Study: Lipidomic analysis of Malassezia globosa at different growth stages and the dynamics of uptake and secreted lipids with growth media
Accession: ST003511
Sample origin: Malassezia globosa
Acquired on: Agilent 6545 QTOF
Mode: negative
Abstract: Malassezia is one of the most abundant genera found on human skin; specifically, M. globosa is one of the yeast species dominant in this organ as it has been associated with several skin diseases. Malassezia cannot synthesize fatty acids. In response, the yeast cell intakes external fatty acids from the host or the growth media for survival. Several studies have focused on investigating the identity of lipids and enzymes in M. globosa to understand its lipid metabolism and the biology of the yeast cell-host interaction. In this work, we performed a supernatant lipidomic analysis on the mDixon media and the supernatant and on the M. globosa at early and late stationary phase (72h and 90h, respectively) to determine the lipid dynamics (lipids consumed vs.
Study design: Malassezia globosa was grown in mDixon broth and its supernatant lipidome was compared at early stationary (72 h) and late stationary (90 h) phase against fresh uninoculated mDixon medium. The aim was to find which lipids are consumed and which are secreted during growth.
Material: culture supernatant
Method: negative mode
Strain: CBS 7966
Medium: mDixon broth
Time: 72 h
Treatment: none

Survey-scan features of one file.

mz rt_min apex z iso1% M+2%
104.998 29.60 1.7e3 - - -
157.015 29.60 9.8e2 - - -
160.008 29.60 1.4e3 - - -
155.011 29.60 1.3e3 - - -
176.020 29.63 1.7e3 - - -
157.872 29.63 1.3e3 - - -
223.020 29.66 1.6e3 - - -
119.025 29.67 1.2e3 - - -
116.025 29.68 1.5e3 - - -
134.877 29.68 1.0e3 - - -
140.026 29.68 9.7e2 - - -
222.023 29.69 1.7e3 - - -
203.017 29.71 1.2e3 - - -
955.971 29.72 2.0e3 - - -
204.017 29.75 1.3e3 - - -
165.906 29.76 1.1e3 - - -
107.013 29.77 1.2e3 - - -
311.170 29.77 1.6e3 - - -
107.026 29.78 1.6e3 - - -
104.001 29.81 9.3e2 - - -
339.328 29.82 1.3e3 - - -
109.041 29.83 1.6e3 - - -
132.020 29.84 1.0e3 - - -
174.829 29.85 1.6e3 - - -
202.019 29.85 1.3e3 - - -
197.023 29.88 9.3e2 - - -
203.017 29.90 1.0e3 - - -
121.041 29.91 1.0e3 - - -
155.874 29.95 1.9e3 - - -
221.024 29.98 1.4e3 - - -
177.018 29.98 9.8e2 - - -
138.860 29.98 1.2e3 - - -
175.023 30.05 9.9e2 - - -
219.030 30.07 1.0e3 - - -
133.041 30.12 1.1e3 - - -
223.021 30.14 1.3e3 - - -
207.010 30.15 9.6e2 - - -
171.831 30.23 2.5e3 - - -
204.017 30.23 1.3e3 - - -
119.025 30.24 1.2e3 - - -
